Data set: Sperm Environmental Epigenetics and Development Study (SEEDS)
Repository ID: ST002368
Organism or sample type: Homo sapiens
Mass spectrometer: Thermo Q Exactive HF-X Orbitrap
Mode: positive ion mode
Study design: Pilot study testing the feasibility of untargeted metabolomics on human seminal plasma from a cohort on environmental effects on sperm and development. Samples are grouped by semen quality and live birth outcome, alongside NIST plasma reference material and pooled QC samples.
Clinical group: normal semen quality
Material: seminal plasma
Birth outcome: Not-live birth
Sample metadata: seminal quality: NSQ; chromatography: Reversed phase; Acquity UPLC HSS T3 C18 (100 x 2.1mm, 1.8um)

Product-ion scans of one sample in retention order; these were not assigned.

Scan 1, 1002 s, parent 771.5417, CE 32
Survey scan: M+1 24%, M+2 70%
57.0702 : 5
71.0858 : 7
146.9741 : 20
164.9845 : 12
335.1674 : 16
337.1828 : 28
339.1978 : 67
341.3049 : 69
342.3050 : 5
355.1945 : 6
357.2085 : 100
365.2138 : 5
371.2261 : 11
375.2196 : 12
413.2348 : 52
431.2454 : 30
679.4918 : 8
697.5070 : 5

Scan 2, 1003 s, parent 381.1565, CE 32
381.0688 : 1
381.2974 : 100

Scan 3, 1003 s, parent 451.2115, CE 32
166.9852 : 9
184.9502 : 100
202.9617 : 3
341.3042 : 12

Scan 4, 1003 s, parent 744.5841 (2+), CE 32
109.1017 : 16
184.0725 : 24
267.2672 : 22
337.1906 : 13
339.1998 : 25
341.3055 : 100
357.2065 : 25
367.3205 : 20
386.2776 : 49
413.2380 : 33
431.2450 : 39
487.2709 : 16
505.2816 : 14
584.9001 : 13
598.8946 : 12
603.5411 : 17
753.5290 : 12
1049.2906 : 12

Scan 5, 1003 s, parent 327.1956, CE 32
80.9478 : 17
82.9450 : 6
89.0603 : 5
98.9843 : 100
105.0336 : 17
137.0233 : 52
174.9923 : 31
189.0049 : 5
215.0707 : 40
251.0005 : 5
295.1267 : 5
298.9521 : 5

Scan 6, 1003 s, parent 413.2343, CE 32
70.9580 : 4
91.0537 : 6
100.9695 : 4
146.9743 : 46
164.9846 : 6
171.0052 : 9
184.9897 : 5
189.0148 : 18
301.1402 : 60
333.1478 : 4
335.1650 : 17
337.1815 : 25
339.1990 : 62
355.1932 : 5
357.2089 : 100
371.2269 : 15
375.2209 : 12
395.2185 : 7

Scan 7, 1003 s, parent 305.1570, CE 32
51.9404 : 5
67.9351 : 8
84.9378 : 3
201.8652 : 9
202.8733 : 22
203.8801 : 7
216.8904 : 3
217.8601 : 2
218.8678 : 27
219.8747 : 9
220.8838 : 31
221.8860 : 3
230.8682 : 3
234.8993 : 5
236.8790 : 2
242.9049 : 4
290.9618 : 9
305.1581 : 100

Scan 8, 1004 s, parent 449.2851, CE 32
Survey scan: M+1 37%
57.0704 : 4
71.0856 : 3
80.9482 : 3
90.9769 : 9
134.9303 : 4
146.9743 : 3
164.9417 : 3
164.9851 : 10
182.9509 : 100
341.3081 : 11
343.1983 : 7
361.2059 : 8
381.2976 : 13
417.2361 : 7

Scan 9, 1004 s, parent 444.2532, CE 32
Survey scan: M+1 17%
55.9345 : 46
59.9834 : 29
71.9293 : 26
72.9377 : 46
80.9481 : 79
90.9474 : 42
118.9433 : 27
177.9706 : 38
302.7533 : 33
324.2299 : 54
342.2403 : 100
391.9651 : 33
398.2525 : 38

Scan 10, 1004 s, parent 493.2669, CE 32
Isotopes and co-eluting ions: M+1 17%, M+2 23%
80.9482 : 34
134.9582 : 19
148.8259 : 14
148.9757 : 16
150.9910 : 39
166.9846 : 43
194.9801 : 100
233.0296 : 30
260.1384 : 15
341.2208 : 16
341.3047 : 99
370.0677 : 16
377.2442 : 16
415.2380 : 81
461.2497 : 31
488.8746 : 19

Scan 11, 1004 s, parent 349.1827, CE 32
80.9478 : 2
139.0163 : 2
200.8793 : 2
215.0208 : 1
216.8751 : 2
218.8882 : 1
272.9810 : 8
302.9447 : 2
320.9553 : 3
349.1825 : 100

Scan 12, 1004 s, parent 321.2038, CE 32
54.9710 : 6
55.0761 : 5
80.9484 : 7
95.0862 : 6
109.1028 : 5
163.0056 : 9
188.8788 : 11
202.8788 : 6
204.8741 : 15
206.8867 : 26
220.8658 : 10
221.8828 : 6
222.8835 : 20
289.1811 : 13
304.1093 : 6
306.9418 : 30
307.0139 : 6
321.2049 : 100

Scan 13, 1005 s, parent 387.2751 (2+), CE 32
68.4310 : 20
71.0865 : 19
73.0468 : 32
80.9481 : 100
82.9448 : 38
109.1022 : 22
195.1387 : 36
285.0074 : 36
355.0698 : 80

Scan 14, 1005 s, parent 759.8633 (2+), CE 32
149.0450 : 8
184.0734 : 50
299.0614 : 22
300.0641 : 11
301.0581 : 11
405.8737 : 11
435.9190 : 11
439.9154 : 35
440.9142 : 9
453.9273 : 10
505.1040 : 8
596.8954 : 8
598.8919 : 100
599.8946 : 37
600.8972 : 11
757.8696 : 23
759.8646 : 8
920.8201 : 9

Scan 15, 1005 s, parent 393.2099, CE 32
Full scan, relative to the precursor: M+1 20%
80.9473 : 5
81.0693 : 2
149.0226 : 2
155.0453 : 3
170.9821 : 2
302.7971 : 3
356.8017 : 2
393.2053 : 100

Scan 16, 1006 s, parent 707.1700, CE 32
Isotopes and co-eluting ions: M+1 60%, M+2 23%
80.9481 : 3
82.9455 : 2
184.0736 : 3
295.7845 : 2
624.7426 : 2
707.1707 : 100

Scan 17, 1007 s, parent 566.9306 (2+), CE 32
80.9480 : 100
82.9452 : 54
148.4874 : 43
553.6855 : 47
610.9690 : 49

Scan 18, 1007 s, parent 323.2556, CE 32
72.9372 : 28
84.9374 : 21
190.8730 : 45
191.8798 : 16
206.8676 : 27
207.8763 : 10
208.8832 : 100
209.8877 : 12
218.8661 : 14
220.8846 : 15
222.8995 : 10
224.8782 : 18
248.8737 : 13
252.8720 : 12
290.9208 : 13
308.9353 : 72
309.9378 : 11
323.2543 : 11

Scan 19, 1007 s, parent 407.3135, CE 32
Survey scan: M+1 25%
80.9475 : 3
120.9728 : 1
310.7368 : 1
407.3141 : 100

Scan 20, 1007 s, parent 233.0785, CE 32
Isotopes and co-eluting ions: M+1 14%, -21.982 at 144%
71.8859 : 19
72.8765 : 18
80.9482 : 34
97.0660 : 17
104.9637 : 50
106.9589 : 100
124.9702 : 69
143.0712 : 28
144.1035 : 42
173.0137 : 23
201.0131 : 40
201.0778 : 28
219.0242 : 45

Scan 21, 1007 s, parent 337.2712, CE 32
51.9405 : 11
67.9350 : 13
80.9478 : 14
190.8729 : 10
201.8658 : 17
202.8736 : 62
203.8789 : 18
208.8842 : 13
218.8675 : 100
219.8738 : 22
220.8832 : 65
234.8968 : 11
242.9061 : 13
258.8635 : 13
290.9656 : 49
308.9036 : 17
308.9783 : 42
322.9220 : 17

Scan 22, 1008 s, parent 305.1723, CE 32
51.9403 : 13
67.9349 : 22
84.9371 : 7
201.8654 : 25
202.8732 : 58
203.8794 : 20
216.8892 : 11
217.8596 : 7
218.8682 : 79
219.8742 : 28
220.8837 : 100
221.8848 : 8
230.8656 : 7
234.8991 : 15
242.9062 : 12
276.8512 : 8
277.8515 : 7
290.9632 : 28

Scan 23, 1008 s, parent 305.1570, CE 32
51.9402 : 4
67.9350 : 7
84.9374 : 2
201.8658 : 8
202.8734 : 18
203.8802 : 6
216.8902 : 4
218.8683 : 23
219.8749 : 8
220.8838 : 30
221.8855 : 2
230.8680 : 3
234.8990 : 5
242.9067 : 4
276.8542 : 2
277.8517 : 3
290.9624 : 8
305.1584 : 100

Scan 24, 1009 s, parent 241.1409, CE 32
73.0650 : 5
75.0444 : 5
80.9482 : 8
90.9767 : 8
95.0865 : 5
99.0807 : 27
105.0336 : 100
123.1184 : 5
168.9795 : 4
181.0476 : 5
182.9644 : 9
184.9398 : 7
194.9734 : 6
208.9875 : 30
209.0785 : 8
209.1166 : 10
212.9771 : 20
226.9984 : 29

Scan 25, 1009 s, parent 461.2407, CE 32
80.9477 : 69
150.9893 : 55
166.9842 : 48
194.9808 : 100
206.8702 : 25
302.7900 : 42
341.3051 : 84
415.2329 : 32

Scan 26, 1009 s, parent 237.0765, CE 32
71.0486 : 18
80.9477 : 14
90.9768 : 16
100.0747 : 16
133.9754 : 14
135.9551 : 18
149.0588 : 29
149.9709 : 16
175.9983 : 21
178.0079 : 19
190.0019 : 17
192.0182 : 22
195.9112 : 17
197.9270 : 15
205.9965 : 35
208.0703 : 22
210.0278 : 31
224.0644 : 100

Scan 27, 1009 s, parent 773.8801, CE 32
80.9483 : 70
184.0741 : 100
267.9628 : 37
405.8736 : 49
439.9193 : 80
598.8919 : 82
633.5887 : 79

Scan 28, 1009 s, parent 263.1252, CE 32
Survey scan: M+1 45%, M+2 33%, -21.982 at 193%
55.9348 : 16
72.9372 : 69
80.9474 : 14
90.9479 : 18
92.0817 : 13
109.1021 : 13
134.9582 : 22
190.8737 : 30
191.8809 : 20
206.8758 : 14
208.8834 : 49
224.8783 : 17
234.9478 : 15
248.9618 : 16
249.0268 : 16
263.1218 : 100

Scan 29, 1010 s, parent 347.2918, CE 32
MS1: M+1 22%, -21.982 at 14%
80.9480 : 11
82.9448 : 6
280.9453 : 5
298.9550 : 8
316.9594 : 4
322.8268 : 4
347.2952 : 100

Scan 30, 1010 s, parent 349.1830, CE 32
80.9474 : 2
100.9337 : 1
122.9095 : 1
139.0148 : 3
200.8766 : 2
216.8737 : 2
218.8893 : 2
268.9825 : 1
272.9812 : 9
302.7727 : 2
302.9442 : 2
320.9559 : 4
349.1826 : 100

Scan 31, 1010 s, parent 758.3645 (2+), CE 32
149.0444 : 29
167.0554 : 21
184.0739 : 39
225.0425 : 21
239.0963 : 22
281.0514 : 20
299.0618 : 100
300.0615 : 16
355.0677 : 20
359.0280 : 41
415.0398 : 19
429.0892 : 20
439.9126 : 30
503.1079 : 26
596.8981 : 33
598.8929 : 80
599.8934 : 34
613.9060 : 15

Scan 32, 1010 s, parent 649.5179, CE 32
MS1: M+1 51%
80.9478 : 2
258.9280 : 1
264.2723 : 1
649.5178 : 100

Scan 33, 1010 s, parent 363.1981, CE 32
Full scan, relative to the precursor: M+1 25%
80.9482 : 73
90.9766 : 35
100.9373 : 24
178.9006 : 27
200.8808 : 29
216.8731 : 40
302.8110 : 32
303.1599 : 34
331.1487 : 41
334.9369 : 100
361.1867 : 75

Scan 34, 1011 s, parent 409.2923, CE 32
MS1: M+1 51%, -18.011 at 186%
80.9478 : 100
202.8731 : 36
302.7739 : 50

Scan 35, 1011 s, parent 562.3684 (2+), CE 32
80.9477 : 12
96.4124 : 6
121.5981 : 5
562.3658 : 100
1101.7305 : 12

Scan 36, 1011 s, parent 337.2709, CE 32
51.9405 : 11
67.9355 : 11
80.9484 : 19
201.8667 : 19
202.8730 : 63
203.8789 : 16
208.8842 : 14
216.8851 : 11
218.8673 : 100
219.8744 : 22
220.8842 : 59
230.8686 : 14
234.9000 : 12
242.9064 : 15
258.8648 : 18
290.9648 : 56
308.9051 : 15
308.9784 : 43

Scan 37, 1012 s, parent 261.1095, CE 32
149.0232 : 100
202.8689 : 35
217.0394 : 57
219.8753 : 39
220.8799 : 98
247.0496 : 70

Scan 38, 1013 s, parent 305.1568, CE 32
51.9403 : 4
67.9350 : 7
84.9373 : 2
102.9483 : 2
201.8657 : 7
202.8732 : 18
203.8797 : 5
216.8879 : 3
217.8593 : 3
218.8683 : 22
219.8753 : 7
220.8840 : 27
221.8861 : 2
230.8681 : 2
234.9000 : 5
242.9054 : 3
290.9617 : 8
305.1577 : 100

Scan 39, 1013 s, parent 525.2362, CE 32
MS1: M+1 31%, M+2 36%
71.0858 : 7
105.0336 : 54
145.0157 : 7
196.9741 : 17
212.9696 : 5
222.9534 : 19
224.9690 : 22
240.9624 : 17
242.9801 : 19
249.0408 : 9
263.0597 : 8
268.9590 : 100
269.9590 : 6
286.9692 : 29
300.9862 : 6
381.0842 : 28
399.0940 : 7
493.2074 : 7

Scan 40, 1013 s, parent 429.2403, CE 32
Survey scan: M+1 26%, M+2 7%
57.0695 : 21
73.0466 : 19
80.9479 : 67
144.9580 : 15
155.0319 : 33
173.0429 : 100
235.0325 : 18
285.1657 : 51
302.8147 : 17
309.2801 : 22
359.0303 : 35
397.2911 : 89

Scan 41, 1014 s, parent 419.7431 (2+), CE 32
71.0855 : 54
80.9483 : 13
85.1012 : 40
107.0494 : 93
149.0237 : 100
149.0583 : 24
203.8785 : 16
252.8781 : 14
298.3127 : 13

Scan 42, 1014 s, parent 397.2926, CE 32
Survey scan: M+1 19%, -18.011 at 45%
80.9481 : 77
82.9446 : 29
103.9950 : 25
151.1496 : 21
155.0320 : 28
173.0419 : 100
243.8114 : 22
285.1739 : 29
382.3196 : 25

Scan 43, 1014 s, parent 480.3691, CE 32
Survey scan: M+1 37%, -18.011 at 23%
80.9480 : 100
82.9456 : 31
90.0916 : 88
90.9766 : 31
389.9783 : 26
480.3623 : 49

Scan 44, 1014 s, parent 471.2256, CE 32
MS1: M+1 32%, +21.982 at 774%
80.9481 : 41
82.9447 : 11
100.1127 : 10
156.9957 : 25
175.0059 : 13
184.9879 : 11
218.9962 : 83
228.9799 : 14
246.9900 : 100
274.2617 : 11
331.1189 : 18
359.1129 : 19
413.2722 : 14

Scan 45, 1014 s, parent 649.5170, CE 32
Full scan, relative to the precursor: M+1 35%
76.9260 : 1
80.9474 : 1
132.1238 : 1
264.2732 : 1
277.9107 : 1
649.5182 : 100

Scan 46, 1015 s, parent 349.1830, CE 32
80.9479 : 2
82.9440 : 1
85.9826 : 1
139.0159 : 2
200.8776 : 3
203.9326 : 1
216.8744 : 2
218.8895 : 2
272.9806 : 8
302.9439 : 2
320.9554 : 3
349.1828 : 100

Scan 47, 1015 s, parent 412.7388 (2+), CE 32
71.4663 : 4
95.5836 : 4
103.3094 : 7
103.3223 : 6
171.0052 : 17
189.0163 : 26
217.0461 : 4
301.1403 : 100
301.2190 : 5

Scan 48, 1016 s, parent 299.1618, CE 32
80.9479 : 37
82.9449 : 31
90.9770 : 22
198.8820 : 26
199.8923 : 48
200.8956 : 62
210.8821 : 18
213.9076 : 34
214.9126 : 35
215.8902 : 26
216.8907 : 70
226.8792 : 20
228.8895 : 20
254.8634 : 100
270.8192 : 46
272.8726 : 25
284.8360 : 17
284.9105 : 31

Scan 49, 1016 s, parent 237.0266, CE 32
71.0491 : 11
73.0469 : 16
82.9440 : 9
89.0413 : 5
91.0565 : 9
106.9435 : 21
107.0514 : 10
108.9593 : 44
122.9737 : 6
148.9734 : 4
150.9888 : 6
191.0194 : 10
207.0296 : 7
207.0677 : 22
209.0298 : 7
222.9509 : 7
223.0635 : 100
225.0779 : 5

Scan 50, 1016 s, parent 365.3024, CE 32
80.9480 : 11
82.9455 : 2
90.9767 : 3
184.8636 : 3
200.8589 : 4
202.8739 : 15
203.8782 : 4
218.8678 : 41
219.8723 : 5
220.8849 : 16
221.8820 : 3
230.8649 : 3
232.8867 : 2
302.7910 : 2
318.9211 : 12
336.9319 : 65
337.9305 : 11
365.3038 : 100

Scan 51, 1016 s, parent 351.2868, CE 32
67.9351 : 9
80.9480 : 16
84.9380 : 10
201.8649 : 12
202.8735 : 79
203.8785 : 16
218.8683 : 72
219.8722 : 17
220.8840 : 70
234.8996 : 11
258.8624 : 10
274.9814 : 17
286.9317 : 10
304.9422 : 75
305.9489 : 10
322.9546 : 100
323.9591 : 15
340.9649 : 12

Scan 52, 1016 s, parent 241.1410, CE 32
80.9481 : 5
83.0603 : 4
90.9765 : 11
95.0853 : 4
99.0799 : 11
105.0336 : 100
173.0154 : 4
182.9642 : 7
184.9453 : 5
194.9715 : 7
208.9888 : 26
209.0770 : 8
209.1151 : 14
212.9780 : 19
218.8876 : 6
226.9534 : 5
226.9988 : 25
241.1419 : 29

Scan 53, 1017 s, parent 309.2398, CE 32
55.9347 : 11
72.9372 : 44
84.9378 : 11
149.9850 : 11
190.8721 : 38
191.8810 : 21
206.8680 : 32
207.8743 : 15
208.8837 : 100
220.8822 : 15
224.8799 : 20
225.8869 : 12
236.8837 : 12
252.8727 : 9
262.8960 : 21
276.9495 : 13
280.8470 : 20
294.9578 : 40

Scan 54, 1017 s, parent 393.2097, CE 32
80.9478 : 5
100.9323 : 4
261.0920 : 5
281.1726 : 13
393.2050 : 100

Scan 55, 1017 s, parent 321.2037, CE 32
67.9357 : 5
72.9367 : 6
80.9476 : 10
82.9453 : 4
116.9854 : 4
163.0049 : 6
175.0055 : 5
188.8783 : 8
203.8688 : 5
204.8725 : 17
206.8907 : 22
218.8823 : 5
220.8655 : 11
221.8801 : 5
222.8820 : 24
289.1771 : 17
306.9407 : 29
321.2055 : 100

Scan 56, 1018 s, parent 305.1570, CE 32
51.9402 : 4
67.9350 : 7
84.9378 : 2
201.8654 : 9
202.8731 : 19
203.8803 : 7
216.8901 : 3
218.8682 : 25
219.8750 : 9
220.8838 : 35
221.8839 : 4
230.8677 : 3
234.8999 : 5
242.9048 : 4
276.8528 : 2
277.8502 : 3
290.9626 : 9
305.1577 : 100

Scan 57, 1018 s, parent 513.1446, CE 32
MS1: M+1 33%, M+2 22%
57.0124 : 4
57.0181 : 2
60.0361 : 2
80.9482 : 5
133.9289 : 2
164.1512 : 2
302.7808 : 3
384.1524 : 2
513.1431 : 100

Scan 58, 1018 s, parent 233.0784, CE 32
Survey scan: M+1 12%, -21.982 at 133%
80.9483 : 9
104.9635 : 11
106.9592 : 26
116.9853 : 10
124.9699 : 18
131.0010 : 6
144.1032 : 7
144.9824 : 9
157.0183 : 7
174.9943 : 6
175.0278 : 13
185.9885 : 7
188.0014 : 8
201.0125 : 11
201.0757 : 10
205.0390 : 11
219.0249 : 10
233.0746 : 100

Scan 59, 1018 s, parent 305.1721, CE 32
51.9403 : 13
67.9349 : 24
84.9377 : 9
201.8656 : 24
202.8732 : 64
203.8798 : 24
216.8899 : 10
217.8601 : 6
218.8681 : 73
219.8737 : 30
220.8839 : 100
221.8849 : 8
230.8666 : 9
232.8822 : 7
234.8986 : 17
242.9060 : 13
277.8555 : 9
290.9630 : 26

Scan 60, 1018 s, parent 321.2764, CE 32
51.9408 : 17
75.8838 : 16
80.9480 : 35
84.9370 : 23
92.0262 : 16
163.0075 : 27
175.0074 : 20
188.8791 : 35
203.8669 : 20
204.8735 : 87
205.8763 : 19
206.8895 : 85
220.8662 : 38
221.8846 : 26
222.8839 : 98
289.1788 : 51
302.7750 : 28
306.9401 : 100

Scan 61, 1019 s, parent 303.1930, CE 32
80.9480 : 53
199.8736 : 21
200.8776 : 73
201.8853 : 26
214.8788 : 25
216.8751 : 72
218.8906 : 100
230.8767 : 27
232.8943 : 25
244.8904 : 76
245.8912 : 29
256.8455 : 45
256.8968 : 23
257.8415 : 60
271.1596 : 29
274.8515 : 56
274.9102 : 97
275.8473 : 82

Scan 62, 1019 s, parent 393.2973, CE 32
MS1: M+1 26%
80.9481 : 2
182.1366 : 1
281.1732 : 3
316.9591 : 1
340.2314 : 1
393.3004 : 100

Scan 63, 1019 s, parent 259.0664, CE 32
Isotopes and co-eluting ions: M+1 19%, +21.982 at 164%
80.9486 : 5
82.9447 : 5
167.0186 : 10
170.1170 : 4
183.0162 : 5
185.0300 : 30
197.0302 : 15
201.0263 : 7
201.8644 : 5
203.8812 : 3
213.0250 : 4
215.0403 : 97
218.8680 : 9
219.8753 : 13
227.0497 : 10
231.0390 : 4
245.0506 : 100

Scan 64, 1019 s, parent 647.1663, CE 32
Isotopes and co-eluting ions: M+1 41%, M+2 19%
71.9023 : 3
71.9115 : 2
80.9483 : 2
264.2701 : 3
647.1664 : 100

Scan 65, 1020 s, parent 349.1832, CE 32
80.9480 : 1
139.0150 : 3
200.8793 : 2
216.8741 : 2
217.1972 : 1
218.8873 : 2
272.9822 : 10
302.7756 : 1
302.9439 : 4
320.9557 : 3
349.1825 : 100

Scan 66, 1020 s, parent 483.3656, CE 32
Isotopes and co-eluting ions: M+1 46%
80.9483 : 6
82.9461 : 2
177.0049 : 2
302.7784 : 4
329.2435 : 4
483.3709 : 100

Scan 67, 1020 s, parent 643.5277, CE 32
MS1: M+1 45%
73.0467 : 6
80.9474 : 3
91.0571 : 3
223.0638 : 2
237.0814 : 8
238.0788 : 4
281.0497 : 2
285.0110 : 4
286.0098 : 3
299.0607 : 4
300.0646 : 3
339.2946 : 2
355.0694 : 10
356.0714 : 8
369.1055 : 2
372.0976 : 3
643.5298 : 100

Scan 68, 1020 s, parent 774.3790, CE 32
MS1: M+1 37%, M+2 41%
80.9475 : 23
184.0735 : 100
244.8637 : 10
329.2450 : 19
439.9169 : 24
599.8770 : 13
633.5815 : 28

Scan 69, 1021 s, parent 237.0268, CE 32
71.0488 : 13
73.0471 : 24
82.9449 : 15
91.0566 : 7
106.9439 : 23
107.0511 : 10
108.9594 : 56
122.9744 : 7
126.9698 : 7
150.9887 : 7
153.0197 : 7
161.0094 : 7
191.0197 : 13
207.0316 : 7
207.0676 : 20
209.0309 : 8
222.9502 : 8
223.0638 : 100

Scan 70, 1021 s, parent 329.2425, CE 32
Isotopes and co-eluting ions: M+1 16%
80.9476 : 1
98.9843 : 10
174.9925 : 2
208.8840 : 1
276.9439 : 1
282.9363 : 1
294.9581 : 1
300.9481 : 1
329.2433 : 100

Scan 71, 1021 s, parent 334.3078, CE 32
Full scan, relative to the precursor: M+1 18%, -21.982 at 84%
80.9478 : 4
91.0548 : 4
103.1072 : 3
200.8833 : 4
201.8886 : 4
203.8773 : 4
215.9032 : 5
216.8731 : 4
218.8914 : 5
219.8708 : 9
221.8852 : 5
263.0669 : 3
271.9655 : 6
303.1371 : 6
306.9839 : 4
320.9315 : 4
334.3106 : 100

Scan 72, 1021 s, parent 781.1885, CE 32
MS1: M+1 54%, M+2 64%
118.1233 : 46
121.0978 : 18
403.1302 : 17
781.1962 : 100

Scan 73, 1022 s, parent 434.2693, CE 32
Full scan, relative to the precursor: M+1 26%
55.9348 : 60
72.9372 : 42
80.9479 : 62
90.9480 : 47
113.9755 : 35
127.9927 : 35
128.9634 : 30
237.0804 : 100
242.0596 : 28
256.0036 : 33
342.1994 : 47
360.2075 : 96
370.2147 : 32
378.2229 : 36
388.2220 : 51
402.2320 : 78
406.2378 : 40
425.2991 : 49

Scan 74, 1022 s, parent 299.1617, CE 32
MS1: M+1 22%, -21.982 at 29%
80.9481 : 42
82.9447 : 26
182.8855 : 30
198.8827 : 49
199.8920 : 47
200.8949 : 79
211.8819 : 25
213.9061 : 49
214.9113 : 50
215.8891 : 33
216.8929 : 70
226.8775 : 24
228.8880 : 32
254.8638 : 100
267.1081 : 29
270.8188 : 48
272.8745 : 22
284.9122 : 34
